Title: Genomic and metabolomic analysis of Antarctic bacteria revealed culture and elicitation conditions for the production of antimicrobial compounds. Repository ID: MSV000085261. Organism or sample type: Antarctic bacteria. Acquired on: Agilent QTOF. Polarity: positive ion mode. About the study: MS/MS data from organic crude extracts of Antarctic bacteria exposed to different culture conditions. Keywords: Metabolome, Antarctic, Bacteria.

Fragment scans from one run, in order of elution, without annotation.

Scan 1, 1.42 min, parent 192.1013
67.054; 24
92.055; 60
93.064; 32
126.087; 42
133.061; 15
135.036; 27
147.111; 41
148.075; 48
150.087; 75
153.138; 82
162.100; 49
166.126; 20
166.945; 36
167.059; 16
167.103; 24
175.074; 100
175.097; 28
176.088; 27
177.105; 59
177.125; 11

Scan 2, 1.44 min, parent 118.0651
65.037; 16
91.052; 100
92.055; 8
118.062; 54

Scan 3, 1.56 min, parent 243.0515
69.030; 22
79.015; 48
79.054; 21
96.045; 37
105.066; 100
107.048; 47
120.079; 39
136.012; 26
148.072; 58
157.063; 35
160.070; 35
163.072; 19
172.093; 30
174.078; 39
175.088; 50
176.137; 25
178.109; 20
182.055; 20
184.076; 30
189.073; 35
198.089; 22
201.060; 22
210.092; 26
217.135; 27
225.073; 50
227.083; 43
230.011; 21
243.048; 71

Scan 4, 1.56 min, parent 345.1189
91.052; 47
121.063; 51
143.084; 48
148.071; 55
164.064; 45
164.137; 68
167.076; 43
171.089; 50
173.130; 46
175.139; 53
181.074; 100
191.133; 59
193.089; 61
201.049; 56
210.090; 46
216.103; 61
227.063; 53
266.074; 82
272.085; 49
273.103; 78
279.111; 55
299.095; 45
302.040; 56
314.101; 58
328.260; 45
329.150; 67
330.233; 59
345.119; 53

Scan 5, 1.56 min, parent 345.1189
79.050; 46
83.051; 63
105.068; 100
112.074; 46
121.067; 30
132.039; 72
152.059; 40
153.100; 28
160.074; 54
161.104; 27
167.071; 31
170.096; 28
178.088; 30
180.077; 38
181.073; 84
183.084; 27
185.075; 38
194.103; 43
197.074; 42
209.126; 55
214.104; 29
224.085; 45
235.088; 44
239.026; 36
241.088; 31
283.081; 32
328.119; 34
330.178; 27

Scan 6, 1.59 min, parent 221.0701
69.036; 12
70.049; 9
87.965; 10
95.085; 8
113.073; 12
137.097; 5
139.034; 6
140.044; 15
146.030; 6
149.981; 6
154.155; 13
161.073; 15
162.054; 9
165.095; 15
165.119; 12
177.072; 25
177.139; 13
179.134; 24
187.113; 6
195.081; 12
195.142; 25
195.968; 6
197.001; 6
203.119; 15
204.106; 6
205.124; 7
205.141; 7
221.066; 100

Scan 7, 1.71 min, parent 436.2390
99.040; 19
162.067; 5
201.040; 7
259.099; 3
295.194; 11
300.110; 8
318.182; 11
324.150; 8
339.336; 18
340.353; 7
343.704; 6
376.121; 5
380.829; 4
381.147; 5
403.249; 5
405.140; 10
405.182; 11
406.102; 3
406.226; 9
407.092; 4
408.130; 13
408.257; 3
410.106; 7
418.174; 4
420.283; 5
421.256; 3
422.279; 5
436.237; 100

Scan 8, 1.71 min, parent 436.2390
107.084; 26
109.100; 42
126.036; 21
141.096; 26
153.086; 22
177.126; 24
203.101; 36
204.127; 25
225.043; 29
246.946; 32
255.207; 21
265.088; 31
284.134; 21
286.112; 41
289.142; 32
291.165; 59
301.124; 36
302.084; 26
302.157; 42
321.206; 42
380.171; 22
394.156; 21
405.272; 27
407.202; 26
418.172; 34
418.220; 29
419.222; 28
436.245; 100

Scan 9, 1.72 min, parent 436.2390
71.047; 43
72.044; 100
83.048; 31
84.076; 41
86.033; 58
101.053; 62
106.066; 37
107.081; 35
124.073; 87
126.048; 41
128.063; 31
137.057; 35
145.092; 56
147.076; 39
148.085; 44
151.084; 32
162.009; 45
165.095; 48
203.015; 31
216.079; 31
237.126; 53
239.067; 46
239.176; 32
273.104; 43
289.089; 31
360.106; 41
418.253; 36
419.151; 41

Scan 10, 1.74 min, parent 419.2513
93.067; 3
135.055; 3
150.091; 3
151.109; 7
159.074; 7
162.993; 4
175.139; 3
219.076; 3
226.099; 8
240.060; 6
255.087; 3
267.093; 4
273.182; 7
291.091; 3
292.067; 5
296.115; 3
321.082; 6
330.208; 3
355.179; 8
373.210; 6
379.077; 3
401.224; 5
402.068; 2
403.146; 3
403.181; 3
403.276; 3
404.187; 3
419.250; 100

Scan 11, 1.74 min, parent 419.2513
71.047; 13
72.081; 16
88.036; 28
97.068; 13
109.028; 17
109.061; 14
111.119; 18
125.056; 18
129.089; 23
133.081; 15
135.053; 51
165.092; 13
165.120; 15
169.115; 13
175.080; 12
203.173; 23
237.030; 16
242.107; 15
249.173; 15
267.192; 23
269.126; 29
300.128; 17
320.153; 18
345.071; 13
347.136; 14
402.083; 19
402.286; 17
419.250; 100

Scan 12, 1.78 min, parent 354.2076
91.058; 2
101.042; 3
111.079; 3
151.109; 2
156.105; 2
159.109; 2
166.132; 2
167.106; 1
205.065; 2
209.077; 2
232.129; 1
238.188; 1
240.087; 3
243.025; 1
247.161; 1
255.995; 3
294.162; 1
308.197; 2
313.078; 1
318.246; 3
319.228; 2
324.212; 2
325.110; 1
336.190; 3
336.246; 8
337.254; 4
338.266; 3
354.209; 100

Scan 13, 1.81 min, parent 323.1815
71.085; 4
72.069; 3
95.082; 3
107.083; 4
109.103; 4
135.079; 2
135.112; 7
137.092; 3
138.095; 3
145.105; 2
151.113; 9
155.107; 6
177.062; 4
193.070; 3
196.091; 3
212.092; 2
242.083; 4
251.021; 4
263.082; 3
267.079; 5
290.178; 3
290.209; 2
297.111; 3
306.091; 12
307.178; 5
307.223; 3
309.130; 9
323.180; 100

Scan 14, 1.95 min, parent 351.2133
59.046; 4
128.076; 1
133.102; 2
190.079; 1
209.128; 2
211.046; 2
221.109; 5
225.111; 1
226.109; 2
241.105; 1
261.220; 1
308.136; 1
316.188; 2
333.253; 1
335.217; 30
336.216; 7
351.213; 100

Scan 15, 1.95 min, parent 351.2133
221.112; 4
225.104; 13
334.212; 4
335.218; 100
336.220; 19
351.216; 17

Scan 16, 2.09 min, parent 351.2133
105.037; 1
128.088; 2
177.123; 3
195.142; 2
223.093; 23
223.166; 4
224.096; 4
231.140; 3
233.066; 2
333.203; 3
351.211; 100

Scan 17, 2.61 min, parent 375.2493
71.075; 44
73.052; 42
77.033; 9
85.088; 18
87.029; 36
89.045; 76
105.021; 100
150.099; 32
195.107; 58
200.050; 28
209.107; 22
219.098; 37
273.209; 27
293.171; 46
304.082; 14
315.291; 54
317.236; 33
337.168; 20
348.349; 24

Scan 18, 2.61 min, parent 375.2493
57.059; 100
69.057; 16
71.074; 44
81.057; 8
85.049; 4
98.020; 39
118.057; 17
121.095; 10
130.050; 9
133.085; 12
148.069; 18
166.103; 15
187.061; 12
192.152; 9
208.126; 9
233.075; 7
255.121; 15
275.159; 12
278.123; 8
293.183; 9
302.179; 8
358.221; 16

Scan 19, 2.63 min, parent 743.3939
59.040; 8
71.075; 16
85.095; 12
89.052; 34
91.052; 7
101.053; 6
106.063; 5
122.098; 11
133.074; 21
154.086; 11
161.118; 10
191.137; 8
209.102; 7
249.201; 9
263.129; 10
264.080; 5
266.171; 6
318.098; 8
333.162; 7
362.150; 5
435.237; 7
551.221; 5
643.298; 15
687.332; 9
688.350; 17
691.262; 6
729.270; 5
743.394; 100

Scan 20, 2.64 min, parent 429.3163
78.032; 63
83.041; 34
133.080; 44
134.080; 75
140.145; 16
226.121; 46
248.197; 27
271.137; 17
272.151; 73
293.116; 36
305.112; 52
306.244; 63
368.793; 26
409.900; 17
411.316; 17
412.298; 100
413.324; 19

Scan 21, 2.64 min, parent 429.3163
71.077; 71
89.051; 55
107.076; 24
122.054; 58
123.072; 19
129.043; 53
133.053; 100
137.090; 22
150.084; 60
158.958; 24
161.119; 31
183.111; 19
211.099; 31
228.120; 83
229.088; 43
234.083; 8
261.103; 15
271.140; 16
272.146; 17
273.155; 36
296.132; 24
354.817; 23
368.799; 16
387.118; 22
411.148; 24
415.226; 21

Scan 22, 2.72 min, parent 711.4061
151.818; 1
206.023; 1
655.347; 1
662.422; 1
663.433; 1
680.464; 1
697.051; 1
706.945; 1
709.595; 1
711.412; 100

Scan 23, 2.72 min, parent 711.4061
102.097; 2
211.131; 1
215.164; 1
393.218; 1
429.077; 2
451.252; 1
480.454; 1
492.326; 1
530.774; 1
587.089; 1
644.404; 1
655.335; 2
656.344; 1
662.368; 1
662.427; 1
663.443; 1
663.475; 1
707.184; 1
709.116; 1
711.409; 100

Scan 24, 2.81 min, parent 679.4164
679.273; 1
679.419; 100

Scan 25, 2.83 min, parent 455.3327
455.335; 100

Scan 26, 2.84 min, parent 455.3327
58.996; 48
71.085; 100
139.041; 54
145.100; 15
159.114; 56
197.054; 30
269.121; 17
288.102; 13
376.291; 29

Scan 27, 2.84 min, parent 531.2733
59.058; 22
119.084; 100
133.066; 73
243.096; 24
243.111; 17
271.795; 10
300.870; 25
307.125; 48
309.123; 7
313.745; 20
395.212; 34
397.198; 20
514.367; 10
515.305; 6
531.275; 92

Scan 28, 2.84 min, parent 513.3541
81.066; 13
89.061; 7
95.082; 8
121.057; 13
180.098; 5
201.104; 3
277.037; 7
301.159; 3
347.213; 2
359.243; 4
371.216; 6
457.341; 6
470.395; 3
495.340; 3
513.356; 100

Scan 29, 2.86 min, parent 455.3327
315.175; 1
455.334; 100

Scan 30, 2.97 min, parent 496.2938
496.292; 100
496.398; 1
496.432; 1

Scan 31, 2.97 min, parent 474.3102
265.176; 12
306.132; 4
356.294; 12
362.182; 100
418.246; 77
419.255; 13
420.258; 14
439.281; 10

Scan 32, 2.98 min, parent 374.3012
110.058; 3
118.040; 2
223.148; 5
374.301; 100

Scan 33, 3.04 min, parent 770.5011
65.075; 7
112.968; 2
237.141; 10
601.397; 4
602.418; 4
641.450; 3
703.446; 6
721.434; 2
770.499; 100

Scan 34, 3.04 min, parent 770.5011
185.120; 22
190.047; 36
267.153; 23
279.152; 20
335.231; 23
381.257; 12
382.229; 11
400.230; 16
437.239; 10
443.123; 14
444.273; 35
475.310; 10
493.311; 18
623.441; 16
641.438; 10
669.431; 17
671.366; 9
686.440; 24
701.440; 21
703.446; 66
704.453; 21
705.454; 23
717.612; 10
721.460; 30
722.441; 67
734.393; 29
754.450; 23
770.502; 100

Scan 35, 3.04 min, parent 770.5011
115.073; 47
133.058; 57
155.071; 47
156.070; 49
167.106; 29
168.101; 35
185.118; 100
251.155; 36
279.156; 77
283.195; 38
305.218; 29
318.215; 45
349.195; 54
430.197; 29
443.295; 72
453.277; 29
475.298; 40
495.310; 70
495.369; 38
504.184; 46
516.319; 29
527.331; 83
589.344; 59
643.431; 27
671.433; 57
686.433; 28
703.447; 28
752.404; 28

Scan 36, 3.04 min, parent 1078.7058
501.274; 1
615.678; 1
638.930; 1
686.927; 1
797.478; 1
832.561; 1
931.646; 1
943.986; 1
1036.510; 1
1071.837; 1
1075.179; 1
1075.236; 1
1077.085; 1
1078.710; 100

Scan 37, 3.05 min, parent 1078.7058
83.048; 2
158.970; 1
177.804; 1
699.337; 1
772.562; 1
818.562; 1
832.554; 1
875.555; 1
876.569; 1
890.432; 1
923.658; 1
932.626; 1
945.999; 2
978.877; 1
990.236; 1
1007.448; 1
1009.974; 1
1022.319; 1
1023.582; 1
1034.594; 1
1060.726; 1
1064.785; 1
1072.044; 1
1076.415; 1
1078.710; 100

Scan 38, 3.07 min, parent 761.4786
761.483; 100

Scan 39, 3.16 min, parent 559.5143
107.072; 8
141.102; 1
195.159; 4
233.135; 2
419.352; 2
516.304; 1
559.517; 100

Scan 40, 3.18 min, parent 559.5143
147.062; 6
148.115; 5
556.540; 2
557.742; 2
559.517; 100

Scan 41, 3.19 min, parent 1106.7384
924.600; 3
959.652; 5
1100.188; 4
1102.851; 6
1106.743; 100

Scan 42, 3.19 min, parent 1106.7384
683.371; 11
977.818; 6
1051.984; 7
1063.015; 2
1099.720; 3
1102.104; 4
1106.744; 100

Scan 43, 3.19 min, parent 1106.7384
157.120; 7
437.231; 12
485.325; 9
626.362; 4
677.418; 10
736.298; 5
745.576; 3
924.599; 10
959.666; 6
959.697; 10
970.589; 6
1033.539; 7
1039.507; 13
1044.687; 8
1088.715; 4
1091.854; 6
1106.741; 100

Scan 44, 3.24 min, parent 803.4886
634.187; 1
803.497; 100

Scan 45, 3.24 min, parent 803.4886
111.040; 1
803.496; 100

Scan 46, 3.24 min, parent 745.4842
66.033; 1
531.771; 1
592.522; 1
653.429; 1
695.273; 1
731.475; 1
741.711; 1
742.247; 1
745.487; 100

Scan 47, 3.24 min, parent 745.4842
137.091; 1
268.774; 1
604.058; 1
659.443; 3
659.470; 1
660.436; 1
660.996; 1
679.012; 1
692.467; 1
702.897; 1
745.486; 100

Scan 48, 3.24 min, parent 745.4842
97.069; 1
149.094; 2
209.112; 1
222.155; 2
247.177; 1
454.352; 1
568.496; 1
602.716; 2
726.265; 1
727.450; 1
729.454; 5
729.651; 1
730.471; 3
741.287; 1
741.382; 1
745.487; 100

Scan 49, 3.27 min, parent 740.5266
109.106; 5
185.112; 10
274.207; 10
333.250; 8
391.280; 19
395.298; 4
399.293; 7
403.424; 6
445.338; 4
457.896; 11
461.321; 6
503.126; 10
529.349; 5
622.415; 4
639.403; 5
655.411; 15
655.435; 12
657.431; 36
673.419; 10
673.474; 9
674.474; 13
675.445; 23
676.437; 6
693.450; 17
723.526; 11
737.854; 4
740.529; 100

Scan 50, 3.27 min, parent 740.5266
57.031; 13
59.060; 27
91.052; 12
95.083; 9
125.093; 10
127.108; 20
165.091; 9
185.121; 18
285.178; 9
365.226; 12
407.272; 12
446.354; 11
449.287; 16
451.317; 8
463.329; 8
515.353; 12
539.357; 26
604.398; 14
622.407; 9
656.443; 8
657.435; 41
658.441; 52
659.458; 15
673.475; 47
675.450; 100
676.447; 46
677.438; 16
740.524; 49

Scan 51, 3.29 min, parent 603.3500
121.061; 4
204.120; 4
349.259; 2
350.263; 3
354.258; 4
560.913; 2
603.353; 100
